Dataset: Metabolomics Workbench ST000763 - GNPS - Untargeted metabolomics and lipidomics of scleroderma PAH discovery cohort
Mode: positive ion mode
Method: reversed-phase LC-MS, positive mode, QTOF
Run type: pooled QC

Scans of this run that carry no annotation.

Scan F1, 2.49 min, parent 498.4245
big peaks (above 40% of base peak) | 498.4275
mid-size peaks (10-40%) | 284.1800; 285.1817; 481.4006
small peaks (below 10%) | 88.1150; 89.0623; 90.0664; 133.0863; 134.0886; 135.0889; 177.1097; 178.1154; 223.1487; 240.1542; 283.1736; 372.9612; 463.3777; 463.4213

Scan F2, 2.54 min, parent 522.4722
big peaks (above 40% of base peak) | 522.4714
mid-size peaks (10-40%) | 88.1132
small peaks (below 10%) | 112.0779; 167.1028; 184.0769; 379.1016; 392.3623; 403.2110; 435.1521; 435.2744; 437.1949; 486.4051; 504.3177; 504.3430; 504.4087; 505.2379; 505.4213; 505.4514

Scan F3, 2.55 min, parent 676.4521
big peaks (above 40% of base peak) | 616.1761
mid-size peaks (10-40%) | 676.4520
small peaks (below 10%) | 184.0724; 557.1620

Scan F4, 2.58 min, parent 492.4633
big peaks (above 40% of base peak) | 102.1287; 363.1733; 419.2363; 475.2964; 492.4578
mid-size peaks (10-40%) | 251.0413; 307.1128; 432.2063; 457.3135; 457.3666; 475.3603
small peaks (below 10%) | 175.1122; 251.1939; 307.1333; 369.0205; 391.2074; 411.1047; 475.3956

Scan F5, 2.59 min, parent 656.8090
big peaks (above 40% of base peak) | 637.3045; 639.3123; 640.3152
mid-size peaks (10-40%) | 581.2418; 582.2466; 583.2484; 638.3089; 654.3323; 656.8076
small peaks (below 10%) | 337.0237; 393.0866; 394.0951; 525.1776; 526.1824; 527.1859; 584.2498; 616.1743; 648.2981

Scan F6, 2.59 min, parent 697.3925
big peaks (above 40% of base peak) | 637.3042
mid-size peaks (10-40%) | 581.2424
small peaks (below 10%) | 337.0241; 393.0841; 469.1184; 525.1801; 638.3085

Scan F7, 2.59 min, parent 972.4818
big peaks (above 40% of base peak) | 637.3039
mid-size peaks (10-40%) | 581.2427; 638.3108; 654.3322; 972.4802
small peaks (below 10%) | 525.1793; 582.2468; 655.3308

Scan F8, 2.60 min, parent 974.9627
big peaks (above 40% of base peak) | 637.3047; 659.2876; 974.9586
mid-size peaks (10-40%) | 581.2397; 638.3054; 654.3307
small peaks (below 10%) | 525.1794; 582.2390; 639.3116; 640.3148; 641.3148; 655.3344; 656.3353; 657.3362; 660.2943; 966.4433; 966.9636

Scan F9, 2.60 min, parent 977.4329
big peaks (above 40% of base peak) | 659.2869; 977.4336
small peaks (below 10%) | 637.3040; 638.2988; 660.2927

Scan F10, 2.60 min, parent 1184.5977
big peaks (above 40% of base peak) | 531.2731; 1184.5969
mid-size peaks (10-40%) | 548.2999
small peaks (below 10%) | 119.0858; 133.0647; 263.1292; 307.1163; 397.2019; 411.1808; 637.3035; 654.3288

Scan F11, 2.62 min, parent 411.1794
big peaks (above 40% of base peak) | 133.0650; 310.2108; 394.3528; 411.1786
mid-size peaks (10-40%) | 196.1268; 197.1260; 309.2102; 393.3705
small peaks (below 10%) | 59.0661; 109.1043; 135.0834; 195.1257; 198.1268; 293.2443; 310.1724; 351.2474; 394.1963; 394.3080

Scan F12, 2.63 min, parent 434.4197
big peaks (above 40% of base peak) | 88.1130; 434.4186
mid-size peaks (10-40%) | 417.2161
small peaks (below 10%) | 84.0823; 88.0775; 119.0854; 136.0837; 184.0791; 243.2822; 351.1951; 351.2122; 361.1819; 399.2893; 399.3341; 416.2849; 416.3539; 417.1838; 417.3349

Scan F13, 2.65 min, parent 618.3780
big peaks (above 40% of base peak) | 618.3778
mid-size peaks (10-40%) | 88.1133
small peaks (below 10%) | 88.0767; 119.0854; 337.2353; 338.2388; 339.2500; 340.2519; 397.1988; 531.2720; 559.1672

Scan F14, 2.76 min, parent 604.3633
big peaks (above 40% of base peak) | 604.3627
mid-size peaks (10-40%) | 74.0986; 531.2701
small peaks (below 10%) | 88.1154; 119.0854; 184.0729; 263.1322; 323.2771; 324.2826; 397.2036; 411.1836; 461.2231; 517.2774; 541.3918; 544.3791; 587.3600; 587.4617; 602.4066

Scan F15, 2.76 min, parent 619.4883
big peaks (above 40% of base peak) | 619.4904
mid-size peaks (10-40%) | 88.1137
small peaks (below 10%) | 89.1168; 339.2512; 532.2755; 617.5189

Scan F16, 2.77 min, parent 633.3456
big peaks (above 40% of base peak) | 102.1287; 616.1727
mid-size peaks (10-40%) | 103.0882; 103.1329; 498.1447; 533.2809; 534.2837; 571.1790
small peaks (below 10%) | 59.0637; 119.0857; 219.1447; 355.2139; 531.2708; 532.2797; 555.1472; 556.1547; 557.1522; 615.1844

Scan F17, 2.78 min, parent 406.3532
big peaks (above 40% of base peak) | 371.3155; 406.3572
mid-size peaks (10-40%) | 177.1111; 389.3217; 389.3377
small peaks (below 10%) | 57.0716; 59.0648; 84.0885; 89.0616; 100.1133; 101.0611; 133.0804; 221.1436; 223.0643; 324.1768; 343.3081

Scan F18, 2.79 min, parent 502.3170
big peaks (above 40% of base peak) | 502.3144
mid-size peaks (10-40%) | 88.1143; 485.3539
small peaks (below 10%) | 135.0775; 415.2095; 453.2406; 461.1837; 467.3389; 467.4106; 484.3828; 485.2964

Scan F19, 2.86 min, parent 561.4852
big peaks (above 40% of base peak) | 561.4866
small peaks (below 10%) | 319.2316; 405.3800; 449.3730; 525.4596; 531.2852; 543.4772; 559.4409

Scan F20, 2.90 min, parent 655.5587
big peaks (above 40% of base peak) | 638.3071; 655.5566
mid-size peaks (10-40%) | 582.2462
small peaks (below 10%) | 59.0635; 338.0241; 394.0969; 525.1873; 526.1903; 581.2374; 595.2813; 620.2979

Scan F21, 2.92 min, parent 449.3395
big peaks (above 40% of base peak) | 449.3452
mid-size peaks (10-40%) | 59.0628
small peaks (below 10%) | 88.1094; 88.1170; 125.1013; 133.1010; 224.0543; 236.1649; 328.0056; 348.1849; 356.0733; 366.2239; 413.3146; 413.3921; 431.3168; 431.3492; 431.3695; 432.3228

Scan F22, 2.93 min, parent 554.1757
big peaks (above 40% of base peak) | 355.0695; 371.1008
mid-size peaks (10-40%) | 223.0627; 266.9992; 281.0507; 420.1877; 554.1731
small peaks (below 10%) | 73.0482; 207.0306; 297.0821; 341.0149; 419.1827; 519.1369; 537.1475; 537.4407

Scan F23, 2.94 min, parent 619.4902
big peaks (above 40% of base peak) | 619.4901
mid-size peaks (10-40%) | 88.1130
small peaks (below 10%) | 89.1164; 339.2500; 532.2722

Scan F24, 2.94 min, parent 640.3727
big peaks (above 40% of base peak) | 640.3741
mid-size peaks (10-40%) | 102.1273; 623.5200
small peaks (below 10%) | 88.1137; 109.0751; 250.1772; 279.2372; 419.3888; 539.2598; 543.0865; 555.2615; 569.4957; 580.2670; 580.3495; 587.4876; 595.4877; 605.5117; 623.2917

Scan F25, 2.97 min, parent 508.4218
big peaks (above 40% of base peak) | 508.4241
mid-size peaks (10-40%) | 491.2859
small peaks (below 10%) | 88.1157; 89.0619; 89.1106; 102.1281; 104.1131; 133.0786; 133.0872; 147.0753; 177.1193; 179.1454; 183.2089; 323.1230; 421.2465; 450.2886; 491.4093; 491.4330

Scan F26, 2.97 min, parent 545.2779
big peaks (above 40% of base peak) | 435.1703; 545.2767
mid-size peaks (10-40%) | 183.0423; 229.0018; 379.1074
small peaks (below 10%) | 144.9459; 165.0309; 295.2303; 321.2389; 361.1015

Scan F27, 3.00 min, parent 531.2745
big peaks (above 40% of base peak) | 119.0860; 531.2733
mid-size peaks (10-40%) | 133.0642; 263.1279; 397.2009
small peaks (below 10%) | 111.0449; 117.0704; 135.0813; 199.1105; 235.1470; 237.1644; 243.0994; 261.1118; 277.1040; 279.1195; 307.1165; 411.1793; 529.5804

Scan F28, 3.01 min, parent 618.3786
big peaks (above 40% of base peak) | 88.1132; 618.3765
small peaks (below 10%) | 88.0768; 119.0848; 337.2336; 397.2038; 435.1743; 531.2705; 559.1625; 573.3107; 616.4056

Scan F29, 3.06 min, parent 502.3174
big peaks (above 40% of base peak) | 370.3505; 502.3158
mid-size peaks (10-40%) | 88.1127; 351.1957
small peaks (below 10%) | 119.0888; 133.0626; 157.0976; 201.1307; 287.1892; 309.2111; 323.2250; 335.1992; 382.2564; 382.2718; 443.2638; 446.1956; 485.2700; 485.3453

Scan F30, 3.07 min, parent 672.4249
big peaks (above 40% of base peak) | 672.4178
mid-size peaks (10-40%) | 573.3195
small peaks (below 10%) | 88.1151; 100.1105; 119.0846; 161.1311; 263.1314; 411.1743; 439.1455; 547.0307; 559.0641; 569.4095; 612.3024; 614.1761; 616.3761; 617.1698; 617.1891; 654.4543

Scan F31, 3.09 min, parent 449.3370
big peaks (above 40% of base peak) | 59.0623; 367.2830
mid-size peaks (10-40%) | 389.2576
small peaks (below 10%) | 104.9907; 117.0125; 243.0254; 307.2458; 315.2256; 323.2192; 329.2367; 348.1949; 372.1062; 405.2609; 408.2041; 414.3208; 414.3333; 414.3561; 431.3407

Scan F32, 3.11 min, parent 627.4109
big peaks (above 40% of base peak) | 219.1728; 434.3739; 610.4008
mid-size peaks (10-40%) | 59.0634; 167.0688; 283.0701; 433.3739; 444.3654; 542.3189; 567.2570; 567.2715; 567.3864; 568.4039; 610.3830
small peaks (below 10%) | 367.2899; 444.3921; 568.3585; 592.4413

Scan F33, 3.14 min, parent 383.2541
big peaks (above 40% of base peak) | 323.2261; 383.2554
small peaks (below 10%) | 324.2234; 341.2366

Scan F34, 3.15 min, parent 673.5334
big peaks (above 40% of base peak) | 329.2434; 673.5355
mid-size peaks (10-40%) | 367.2828
small peaks (below 10%) | 315.2311; 389.2660; 613.5021

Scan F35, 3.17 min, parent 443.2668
big peaks (above 40% of base peak) | 323.2262
mid-size peaks (10-40%) | 309.2092; 383.2450
small peaks (below 10%) | 341.2364; 365.2314

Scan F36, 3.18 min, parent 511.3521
big peaks (above 40% of base peak) | 511.3502
mid-size peaks (10-40%) | 59.0637
small peaks (below 10%) | 104.1128; 142.9416; 184.0747; 367.2660; 368.2810; 370.3356; 451.2260; 451.2717; 451.2995; 451.3250; 455.1291; 455.1425; 475.4404; 493.3994; 494.3764

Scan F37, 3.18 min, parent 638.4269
big peaks (above 40% of base peak) | 638.4225
mid-size peaks (10-40%) | 59.0626; 621.3079
small peaks (below 10%) | 293.2062; 294.2113; 526.1705; 580.4081; 582.2466; 593.3649; 603.2958; 603.5068

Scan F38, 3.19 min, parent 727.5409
big peaks (above 40% of base peak) | 667.5165
mid-size peaks (10-40%) | 309.2087; 323.2251; 443.2653; 607.4963
small peaks (below 10%) | 383.2511; 727.5384

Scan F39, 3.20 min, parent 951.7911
big peaks (above 40% of base peak) | 667.5173
mid-size peaks (10-40%) | 607.4940; 951.7878
small peaks (below 10%) | 309.2107; 323.2240; 383.2502; 891.7731

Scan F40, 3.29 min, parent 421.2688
big peaks (above 40% of base peak) | 169.0251; 421.2727
mid-size peaks (10-40%) | 112.9997; 386.3390
small peaks (below 10%) | 88.1143; 89.0612; 139.0028; 257.0093; 310.2166; 314.0105; 321.1456; 326.0467; 338.2030; 339.2039; 363.2234; 379.2122; 403.3524; 404.3566

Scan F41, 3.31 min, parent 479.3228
big peaks (above 40% of base peak) | 88.1135
mid-size peaks (10-40%) | 89.1162
small peaks (below 10%) | 59.0626; 88.0774; 461.3874

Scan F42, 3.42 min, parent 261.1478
big peaks (above 40% of base peak) | 98.9767; 99.9795; 140.0057; 141.0088; 159.0349
mid-size peaks (10-40%) | 159.0014; 160.0337; 201.0369
small peaks (below 10%) | 88.1127; 101.0093; 158.9922; 160.0428; 178.0504; 200.0545; 201.0239; 201.0579; 201.0709; 220.0619

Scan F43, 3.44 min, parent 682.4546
big peaks (above 40% of base peak) | 119.0882; 531.2748; 622.1746; 665.3344; 665.3592
mid-size peaks (10-40%) | 88.1123; 133.0649; 237.1658; 292.1170; 413.2744; 429.1801; 558.7604; 608.2501; 608.2810; 622.4385; 637.3256; 665.4445; 680.3233

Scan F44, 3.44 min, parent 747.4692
big peaks (above 40% of base peak) | 618.3162; 747.4717
mid-size peaks (10-40%) | 276.0977; 438.2034; 506.1899; 562.2534; 600.3045; 674.3775; 730.4394
small peaks (below 10%) | 163.1118; 177.0903; 219.1770; 294.1130; 382.1403; 400.1528; 456.2064; 488.1825; 544.2419

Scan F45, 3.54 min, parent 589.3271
big peaks (above 40% of base peak) | 589.3273
mid-size peaks (10-40%) | 59.0629
small peaks (below 10%) | 199.0948; 199.1416; 413.2752; 456.3433; 526.4071; 531.2674; 554.4194; 572.3464; 572.4996

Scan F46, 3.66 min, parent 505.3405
big peaks (above 40% of base peak) | 505.3397
mid-size peaks (10-40%) | 59.0631
small peaks (below 10%) | 115.0845; 133.0655; 149.0219; 187.1507; 338.2223; 392.2720; 392.3041; 423.3190; 428.3641; 429.3621; 429.3748; 445.3647; 446.3575; 447.3773; 487.4190; 488.2895

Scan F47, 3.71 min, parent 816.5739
big peaks (above 40% of base peak) | 816.5704
mid-size peaks (10-40%) | 184.0727; 798.5610
small peaks (below 10%) | 185.0759; 665.2629; 676.4604; 716.4855; 780.5389; 781.3277; 799.3320

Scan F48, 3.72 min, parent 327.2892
big peaks (above 40% of base peak) | 98.9837; 174.9919; 251.0023; 309.2793; 327.2901
mid-size peaks (10-40%) | 88.1142; 152.0632; 153.0692; 215.0237; 233.0352; 240.1696; 251.0442; 310.1786
small peaks (below 10%) | 214.1547; 228.1027; 229.0963; 239.2455; 310.2126

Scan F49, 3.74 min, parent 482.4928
big peaks (above 40% of base peak) | 88.1133; 482.4949
mid-size peaks (10-40%) | 283.1771; 328.2894; 447.4164; 465.3811
small peaks (below 10%) | 89.0601; 92.0731; 133.0874; 239.1452; 297.1505; 395.2782; 414.2755; 422.2645; 429.4052; 447.3790; 464.3304; 465.4425

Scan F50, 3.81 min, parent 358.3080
big peaks (above 40% of base peak) | 341.0933; 358.3052
small peaks (below 10%) | 88.1119; 91.0535; 102.1273; 152.0593; 165.0678; 196.9201; 215.0288; 228.0972; 229.0396; 233.0316; 247.0506; 256.9641; 265.0678; 341.1837; 341.2710; 341.2964

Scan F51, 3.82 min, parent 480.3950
big peaks (above 40% of base peak) | 88.1128; 480.3965
mid-size peaks (10-40%) | 89.1160
small peaks (below 10%) | 88.0776; 90.1185; 149.0266; 329.2627; 403.3600; 414.2796; 445.3573; 445.3820; 445.4124; 463.3383; 463.4020; 463.4191

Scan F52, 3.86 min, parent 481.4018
big peaks (above 40% of base peak) | 88.1138; 481.3992
mid-size peaks (10-40%) | 89.1162; 90.1202; 327.2878; 329.2608; 330.2744; 464.3548; 464.3882
small peaks (below 10%) | 59.0627; 210.1262; 257.0026; 413.2508; 413.2762; 446.3482

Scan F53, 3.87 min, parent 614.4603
big peaks (above 40% of base peak) | 614.4596
mid-size peaks (10-40%) | 177.0910
small peaks (below 10%) | 133.0673; 281.2451; 299.2547; 317.2679; 415.2226; 415.2409; 458.9975; 552.8047; 555.1721; 555.3695; 563.3541; 579.3687; 579.4146; 597.4105; 597.4404; 597.4977

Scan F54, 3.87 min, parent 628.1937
big peaks (above 40% of base peak) | 355.0695; 371.1009; 628.1932
mid-size peaks (10-40%) | 223.0634; 266.9983; 281.0501; 341.0170; 429.0887; 445.1185
small peaks (below 10%) | 73.0478; 147.0648; 149.0450; 207.0320; 241.0742; 297.0819; 389.1109; 593.1553; 611.1644

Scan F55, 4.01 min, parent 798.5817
big peaks (above 40% of base peak) | 391.2844
mid-size peaks (10-40%) | 149.0235; 780.5475
small peaks (below 10%) | 113.1326; 167.0336; 184.0731; 261.1485; 279.1605; 408.3120

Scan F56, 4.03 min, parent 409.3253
big peaks (above 40% of base peak) | 149.0234; 150.0265; 392.2878; 409.3289
mid-size peaks (10-40%) | 167.0336; 280.1624
small peaks (below 10%) | 57.0728; 71.0865; 72.0911; 113.1335; 114.1359; 121.0282; 168.0379; 261.1470; 262.1540; 279.1608; 391.2810

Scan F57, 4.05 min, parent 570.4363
big peaks (above 40% of base peak) | 570.4377
mid-size peaks (10-40%) | 177.0912; 489.4627; 517.4576; 535.4692
small peaks (below 10%) | 88.1142; 133.0663; 180.1512; 237.2194; 255.2357; 281.2455; 371.2076; 385.2112; 496.5493; 499.4519; 507.4822; 553.4256; 553.4853

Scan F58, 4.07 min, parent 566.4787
big peaks (above 40% of base peak) | 369.3522; 566.4755
mid-size peaks (10-40%) | 88.1130
small peaks (below 10%) | 135.1158; 147.1175; 149.1321; 161.1321; 175.1483; 215.1790; 233.2297; 243.2101; 259.2416; 479.3708; 531.4440; 549.4316

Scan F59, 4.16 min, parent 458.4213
big peaks (above 40% of base peak) | 88.1134; 458.4184
mid-size peaks (10-40%) | 398.2948
small peaks (below 10%) | 173.0408; 174.0444; 282.2468; 285.1585; 285.1702; 286.1703; 315.1773; 346.9340; 357.2761; 391.3601; 397.2881; 423.3682; 441.3232; 441.3409; 441.3837

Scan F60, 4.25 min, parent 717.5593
big peaks (above 40% of base peak) | 717.5519
mid-size peaks (10-40%) | 184.0728; 463.3290
small peaks (below 10%) | 119.0813; 327.1511; 327.2479; 391.2752; 445.3180; 566.2950; 616.1578; 616.1806; 616.1998; 618.1832; 619.4062; 699.5310; 700.3563; 700.3819; 700.5560

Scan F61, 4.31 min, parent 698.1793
big peaks (above 40% of base peak) | 638.1594; 698.1805
mid-size peaks (10-40%) | 521.1410; 594.1681
small peaks (below 10%) | 498.1501; 535.1561; 638.3071; 653.3372; 656.1683

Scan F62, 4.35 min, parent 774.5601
big peaks (above 40% of base peak) | 756.5514; 774.5572
mid-size peaks (10-40%) | 184.0726
small peaks (below 10%) | 185.0777

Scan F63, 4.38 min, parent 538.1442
big peaks (above 40% of base peak) | 207.0317; 223.0622; 281.0506; 538.1437
mid-size peaks (10-40%) | 297.0829; 299.0640; 521.1172
small peaks (below 10%) | 88.1146; 147.0619; 209.0103; 265.0215; 478.3675; 497.2907; 503.1075; 503.3598; 503.4326; 521.1485; 521.4521

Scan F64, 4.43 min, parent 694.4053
big peaks (above 40% of base peak) | 579.5363
mid-size peaks (10-40%) | 694.4107
small peaks (below 10%) | 88.1117; 327.2925; 357.2022; 634.1934; 634.2974; 677.5060; 677.5406

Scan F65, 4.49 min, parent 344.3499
big peaks (above 40% of base peak) | 327.0776; 344.3506
mid-size peaks (10-40%) | 327.0112
small peaks (below 10%) | 77.0408; 88.1121; 98.9867; 152.0593; 153.0682; 168.0518; 174.9922; 215.0256; 228.0906; 233.0380; 251.0000; 251.0478; 284.2954; 326.0320; 327.1941

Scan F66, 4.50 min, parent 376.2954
big peaks (above 40% of base peak) | 376.2991
mid-size peaks (10-40%) | 341.2973
small peaks (below 10%) | 84.0823; 88.1142; 139.1216; 210.0905; 256.9666; 289.2057; 341.2213; 359.3140; 374.2681

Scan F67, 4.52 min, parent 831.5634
big peaks (above 40% of base peak) | 831.5596
mid-size peaks (10-40%) | 219.1745; 231.1736; 413.2659
small peaks (below 10%) | 184.0748; 441.2952; 460.1566; 516.2051; 572.2459; 572.2805; 628.3405; 769.4132; 773.5687; 796.4885; 796.5255; 796.5510; 813.5516; 814.4194

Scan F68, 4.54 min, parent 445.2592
big peaks (above 40% of base peak) | 427.2540
mid-size peaks (10-40%) | 179.0008; 428.3745
small peaks (below 10%) | 125.0997; 157.1375; 164.9859; 165.0800; 167.0729; 174.1479; 186.1122; 203.1060; 247.0603; 263.0587; 312.2995; 427.3551; 427.3769; 438.5064; 445.2652

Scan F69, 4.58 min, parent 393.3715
big peaks (above 40% of base peak) | 149.0232; 150.0269; 151.0286
mid-size peaks (10-40%) | 167.0333; 168.0373; 169.0373; 393.3692
small peaks (below 10%) | 57.0721; 71.0873; 109.1012; 113.1306; 121.0272; 122.0318; 262.1522; 279.1598; 280.1619; 281.1648; 375.3629

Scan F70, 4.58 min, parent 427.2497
big peaks (above 40% of base peak) | 427.2516
mid-size peaks (10-40%) | 164.9849; 178.9997; 247.0625
small peaks (below 10%) | 88.1126; 151.0751; 165.0861; 194.9954; 261.0790; 329.1465; 329.1542; 344.9955; 410.3679; 410.4025

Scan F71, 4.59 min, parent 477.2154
big peaks (above 40% of base peak) | 335.1768; 361.0964; 417.1578
mid-size peaks (10-40%) | 215.1427; 223.0516; 271.2051; 279.1141; 305.0340; 477.2146
small peaks (below 10%) | 57.0727; 147.1176; 159.0800; 193.0413; 205.0399; 213.1631; 241.0626; 243.1735; 297.1259

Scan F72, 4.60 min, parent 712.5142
big peaks (above 40% of base peak) | 712.5111
mid-size peaks (10-40%) | 88.1125
small peaks (below 10%) | 89.1176; 413.2779; 414.2698; 509.1724; 565.2288; 571.4046; 571.4421; 609.3210; 621.3025; 643.2854; 644.2996; 652.1373; 694.3516; 694.3722; 695.4487

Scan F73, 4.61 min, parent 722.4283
big peaks (above 40% of base peak) | 722.4275
mid-size peaks (10-40%) | 102.1283; 621.3098
small peaks (below 10%) | 60.0834; 100.1131; 101.1086; 509.1843; 565.2460; 720.1265

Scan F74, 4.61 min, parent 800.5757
big peaks (above 40% of base peak) | 782.5648; 800.5726
mid-size peaks (10-40%) | 184.0722
small peaks (below 10%) | 149.0195; 180.1480; 185.0747; 391.2866; 392.2891; 393.2912; 638.3421; 641.4932; 644.2899; 764.5596
